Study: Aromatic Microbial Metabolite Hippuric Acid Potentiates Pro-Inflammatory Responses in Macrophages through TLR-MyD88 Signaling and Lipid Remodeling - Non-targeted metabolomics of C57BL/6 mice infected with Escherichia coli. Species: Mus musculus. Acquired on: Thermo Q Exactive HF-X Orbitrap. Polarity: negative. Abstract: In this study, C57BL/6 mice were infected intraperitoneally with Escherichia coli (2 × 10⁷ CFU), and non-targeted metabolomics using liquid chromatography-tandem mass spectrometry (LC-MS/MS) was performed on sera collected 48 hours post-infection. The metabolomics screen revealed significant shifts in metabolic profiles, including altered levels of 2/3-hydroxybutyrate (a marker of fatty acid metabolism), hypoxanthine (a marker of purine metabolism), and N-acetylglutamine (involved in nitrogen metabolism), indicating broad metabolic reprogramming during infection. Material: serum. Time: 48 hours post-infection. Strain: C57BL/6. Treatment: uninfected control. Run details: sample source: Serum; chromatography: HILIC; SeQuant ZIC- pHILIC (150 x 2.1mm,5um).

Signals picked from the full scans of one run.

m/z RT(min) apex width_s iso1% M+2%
172.9579 21.75 5.8e5 7 - -
112.9856 21.78 2.3e6 8 - -
75.0088 21.78 1.9e6 14 - -
219.1755 21.80 3.7e6 8 - -
115.0764 21.80 2.1e6 15 - -
87.0452 21.80 1.7e6 60 - -
166.0543 21.82 3.3e6 8 - -
84.0091 21.82 1.6e6 81 - -
89.0244 21.84 9.2e5 16 - -
138.0196 21.86 3.1e6 13 - -
171.1391 21.86 1.5e6 10 - -
172.9579 21.88 6.9e5 20 - -
154.0874 21.88 5.1e5 62 - -
101.0608 21.96 1.8e6 20 - -
171.1391 21.96 1.5e6 27 - -
128.0353 21.96 4.1e5 17 - -
219.1755 21.98 3.9e6 27 - -
157.1234 21.98 2.6e6 27 - -
143.1077 21.98 2.4e6 27 - -
121.0295 21.98 2.0e6 17 - -
75.0087 21.98 1.9e6 17 - -
76.9700 22.00 4.6e5 12 - -
103.9989 22.00 3.2e5 67 - -
227.2018 22.01 1.4e6 27 - -
112.9856 22.03 2.4e6 15 - -
163.1129 22.03 8.3e5 7 - -
166.0543 22.07 3.3e6 17 - -
73.0295 22.07 9.9e5 15 - -
91.0221 22.17 2.7e6 12 - -
73.0295 22.17 9.5e5 6 - -
116.9285 22.19 7.6e5 9 - -
115.0764 22.21 2.1e6 8 - -
75.0087 22.21 1.8e6 6 - -
91.0221 22.23 2.7e6 7 - -
163.1129 22.25 8.1e5 9 - -
73.0295 22.28 9.9e5 7 - -
76.9700 22.28 4.3e5 10 - -
166.0543 22.30 3.4e6 9 - -
121.0295 22.30 2.0e6 9 - -
128.0353 22.34 4.0e5 73 - -
75.0087 22.36 1.9e6 17 - -
157.1234 22.40 2.5e6 14 - -
115.0764 22.40 2.0e6 9 - -
121.0294 22.40 1.9e6 5 - -
129.0921 22.40 1.0e6 16 - -
172.9579 22.42 6.2e5 17 - -
112.9856 22.44 2.3e6 23 - -
116.9285 22.44 7.6e5 10 - -
76.9700 22.44 4.1e5 5 - -
91.0221 22.46 3.0e6 14 - -
101.0608 22.46 1.8e6 29 - -
138.0196 22.48 3.3e6 48 - -
115.0764 22.48 2.1e6 9 - -
121.0294 22.48 2.0e6 8 - -
152.0353 22.48 3.9e5 387 9 -
166.0543 22.51 3.6e6 14 - -
96.9697 22.51 7.9e5 10 - -
91.0221 22.53 2.7e6 8 - -
76.9700 22.53 4.0e5 6 - -
112.9856 22.61 2.4e6 7 - -
89.0244 22.61 1.0e6 29 - -
91.0221 22.63 2.8e6 6 - -
157.1234 22.63 2.5e6 6 - -
172.9579 22.63 5.5e5 14 - -
94.0379 22.63 3.8e5 206 - -
85.9996 22.63 3.7e5 91 - -
219.1755 22.65 3.7e6 32 - -
75.0087 22.65 1.8e6 13 - -
171.1391 22.65 1.5e6 25 - -
166.0543 22.71 3.9e6 13 - -
91.0221 22.71 2.9e6 9 - -
95.9801 22.71 3.5e5 18 - -
138.0196 22.74 3.3e6 5 - -
112.9856 22.74 2.4e6 10 - -
73.0295 22.76 1.1e6 28 - -
157.1234 22.78 2.5e6 9 - -
143.1077 22.80 2.6e6 35 - -
115.0764 22.88 2.2e6 28 - -
101.0608 22.88 1.8e6 15 - -
129.0921 22.88 1.0e6 20 - -
95.9802 22.88 4.2e5 10 - -
91.0221 22.90 3.0e6 28 - -
112.9856 22.92 2.3e6 7 - -
112.9856 22.98 2.5e6 8 - -
73.0295 22.98 1.1e6 17 - -
163.1129 22.98 8.5e5 30 - -
152.0353 22.98 3.6e5 25 - -
166.0543 22.99 4.3e6 18 - -
172.9579 22.99 6.5e5 7 - -
154.0873 23.03 4.4e5 9 - -
157.1234 23.05 2.5e6 10 - -
121.0294 23.05 2.1e6 18 - -
171.1391 23.05 1.6e6 16 - -
163.1129 23.05 8.3e5 6 - -
85.0295 23.05 6.7e5 90 - -
138.0196 23.11 3.4e6 17 - -
121.0295 23.11 2.0e6 5 - -
101.0608 23.11 1.9e6 26 - -
171.1391 23.11 1.6e6 32 - -
172.9579 23.11 5.9e5 9 - -
76.9701 23.11 4.9e5 32 - -
213.0154 23.11 3.4e5 55 - -
112.9856 23.17 2.4e6 6 - -
89.0245 23.21 9.1e5 8 - -
154.0874 23.22 5.1e5 14 - -
112.9856 23.24 2.5e6 9 - -
121.0295 23.24 2.1e6 12 - -
163.1129 23.26 8.8e5 18 - -
166.0543 23.32 4.4e6 6 - -
115.0764 23.32 2.2e6 6 - -
85.0295 23.32 6.4e5 10 - -
89.0245 23.40 9.1e5 5 - -
166.0543 23.42 4.8e6 8 - -
219.1755 23.42 3.6e6 59 - -
91.0221 23.42 2.9e6 9 - -
237.1246 23.42 2.8e6 97 - -
172.9579 23.42 5.6e5 10 - -
95.9802 23.42 4.0e5 36 - -
143.1077 23.44 2.6e6 37 - -
138.0196 23.45 3.6e6 48 - -
115.0764 23.45 2.3e6 12 - -
129.0921 23.45 1.0e6 61 - -
116.9285 23.45 6.1e5 25 - -
75.0088 23.47 1.8e6 32 - -
73.0295 23.47 1.1e6 36 - -
157.1234 23.51 2.4e6 53 - -
121.0295 23.51 2.1e6 15 - -
112.9856 23.53 2.7e6 15 - -
96.9697 23.53 7.8e5 54 - -
172.9579 23.53 5.9e5 9 - -
135.9709 23.53 4.8e5 157 - -
91.0221 23.55 3.0e6 17 - -
115.0764 23.59 2.1e6 5 - -
163.1129 23.61 8.5e5 7 - -
121.0295 23.67 2.0e6 18 - -
75.0087 23.67 1.8e6 13 - -
154.0873 23.67 5.1e5 37 - -
94.0379 23.68 3.9e5 86 - -
87.0452 23.70 1.8e6 75 - -
163.1129 23.70 8.1e5 8 - -
115.0764 23.72 2.2e6 12 - -
213.0154 23.72 3.5e5 28 - -
112.9856 23.74 2.6e6 8 - -
89.0244 23.78 9.3e5 51 - -
163.1129 23.78 9.1e5 8 - -
85.0295 23.78 7.3e5 56 - -
96.9697 23.80 7.2e5 57 - -
84.0091 23.82 1.6e6 91 - -
163.1129 23.84 8.4e5 10 - -
172.9579 23.84 5.3e5 9 - -
213.0154 23.86 3.2e5 12 - -
171.1391 23.90 1.5e6 20 - -
121.0294 23.93 2.0e6 15 - -
172.9579 23.95 5.5e5 18 - -
101.0607 23.99 1.9e6 8 - -
87.0451 23.99 1.9e6 13 - -
75.0087 23.99 1.8e6 17 - -
73.0295 23.99 1.2e6 23 - -
163.1129 23.99 8.6e5 6 - -
151.0400 23.99 2.7e5 363 - -
91.0221 24.01 3.0e6 26 - -
171.1391 24.01 1.5e6 13 - -
154.0873 24.01 4.7e5 6 - -
76.9700 24.03 5.0e5 5 - -
115.0764 24.07 2.2e6 15 - -
143.1077 24.11 2.7e6 28 - -
163.1129 24.11 8.9e5 9 - -
76.9700 24.13 4.7e5 8 - -
143.1077 24.20 2.8e6 10 - -
138.0197 24.22 3.3e6 10 - -
112.9856 24.24 2.6e6 25 - -
115.0764 24.24 2.2e6 7 - -
101.0608 24.26 1.9e6 18 - -
73.0295 24.26 1.1e6 17 - -
169.0983 24.26 8.5e5 161 - -
121.0295 24.28 2.0e6 11 - -
171.1391 24.28 1.5e6 22 - -
163.1129 24.28 9.0e5 13 - -
172.9579 24.28 6.0e5 10 - -
91.0221 24.30 2.9e6 7 - -
75.0088 24.30 1.8e6 7 - -
76.9701 24.32 5.0e5 10 - -
112.9856 24.34 2.6e6 6 - -
115.0764 24.37 2.2e6 7 - -
121.0294 24.37 1.9e6 5 - -
112.9856 24.39 2.6e6 5 - -
154.0873 24.43 4.9e5 29 - -
89.0244 24.45 9.6e5 32 - -
170.9969 24.45 6.2e5 91 - -
95.9801 24.45 4.8e5 66 - -
91.0221 24.47 3.0e6 13 - -
172.9578 24.47 5.9e5 16 - -
121.0294 24.55 2.1e6 13 - -
227.2018 24.55 1.6e6 151 - -
73.0295 24.55 1.2e6 53 - -
163.1128 24.55 8.8e5 15 - -
169.0982 24.55 8.8e5 26 - -
96.9697 24.55 6.9e5 30 - -
91.0221 24.57 3.0e6 9 - -
76.9700 24.57 5.5e5 8 - -
157.1233 24.59 2.2e6 10 - -
85.0295 24.62 7.7e5 23 - -
143.1077 24.64 2.9e6 14 - -
91.0221 24.68 2.9e6 7 - -
87.0451 24.70 1.9e6 45 - -
76.9700 24.70 4.9e5 5 - -
95.9801 24.70 4.7e5 17 - -
129.0921 24.72 1.0e6 22 - -
91.0221 24.78 3.0e6 7 - -
121.0295 24.78 2.1e6 13 - -
91.0221 24.89 3.1e6 11 - -
121.0294 24.89 2.0e6 13 - -
170.9969 24.89 6.9e5 28 - -
172.9578 24.89 5.5e5 11 - -
112.9856 24.91 2.6e6 6 - -
129.0920 24.91 1.0e6 14 - -
163.1129 24.91 9.5e5 25 - -
115.0764 24.99 2.3e6 11 - -
171.1390 24.99 1.5e6 45 - -
91.0221 25.01 3.0e6 17 - -
76.9700 25.04 5.2e5 15 - -
163.1128 25.06 8.5e5 13 - -
172.9578 25.06 5.6e5 6 - -
170.9969 25.08 6.4e5 7 - -
135.9709 25.08 4.9e5 25 - -
112.9856 25.10 2.6e6 6 - -
102.0560 25.10 3.1e5 174 - -
95.9801 25.14 4.4e5 16 - -
154.0873 25.20 5.1e5 15 - -
91.0221 25.22 3.1e6 9 - -
172.9578 25.22 6.3e5 8 - -
112.9856 25.24 2.8e6 16 - -
87.0451 25.24 2.0e6 62 - -
76.9700 25.24 5.9e5 7 - -
84.0091 25.26 1.6e6 37 - -
170.9969 25.26 7.1e5 9 - -
213.0154 25.26 3.9e5 115 - -
115.0764 25.27 2.4e6 13 - -
157.1233 25.27 2.3e6 14 - -
121.0294 25.27 2.0e6 15 - -
73.0295 25.27 1.2e6 7 - -
138.0196 25.29 3.4e6 74 - -
75.0087 25.29 1.9e6 60 - -
163.1129 25.29 9.0e5 14 - -
152.0353 25.29 4.1e5 152 - -
91.0221 25.31 3.1e6 5 - -
143.1077 25.31 2.9e6 41 - -
129.0921 25.31 1.1e6 21 - -
170.9969 25.31 7.3e5 6 - -
172.9578 25.31 6.3e5 6 - -
154.0873 25.31 4.9e5 8 - -
76.9700 25.35 5.2e5 11 - -
75.0087 25.37 1.9e6 15 - -
91.0221 25.39 3.0e6 15 - -
112.9856 25.43 2.8e6 9 - -
163.1128 25.45 8.8e5 13 - -
129.0920 25.49 1.0e6 11 - -
115.0764 25.50 2.3e6 3 - -
121.0294 25.50 2.0e6 7 - -
154.0873 25.52 5.3e5 22 - -
172.9578 25.56 5.5e5 7 - -
115.0764 25.60 2.5e6 7 - -
91.0221 25.62 3.2e6 24 - -
157.1233 25.62 2.3e6 8 - -
121.0294 25.62 2.1e6 21 - -
84.0091 25.62 1.6e6 23 - -
73.0295 25.62 1.2e6 28 - -
129.0920 25.62 1.0e6 8 - -
170.9969 25.62 6.9e5 11 - -
96.9697 25.62 6.7e5 37 - -
138.0196 25.64 3.4e6 23 - -
143.1077 25.64 3.0e6 8 - -
112.9856 25.64 2.9e6 22 - -
171.1390 25.64 1.4e6 7 - -
85.0295 25.64 7.1e5 49 - -
95.9801 25.66 4.8e5 18 - -
171.1390 25.77 1.4e6 10 - -
170.9969 25.77 7.5e5 10 - -
129.0920 25.79 1.0e6 15 - -
143.1077 25.83 3.0e6 15 - -
163.1128 25.85 9.0e5 17 - -
157.1233 25.89 2.2e6 16 - -
172.9578 25.89 5.8e5 18 - -
76.9700 25.89 5.6e5 5 - -
115.0764 25.91 2.3e6 6 - -
171.1390 25.91 1.5e6 6 - -
170.9968 25.94 6.6e5 5 - -
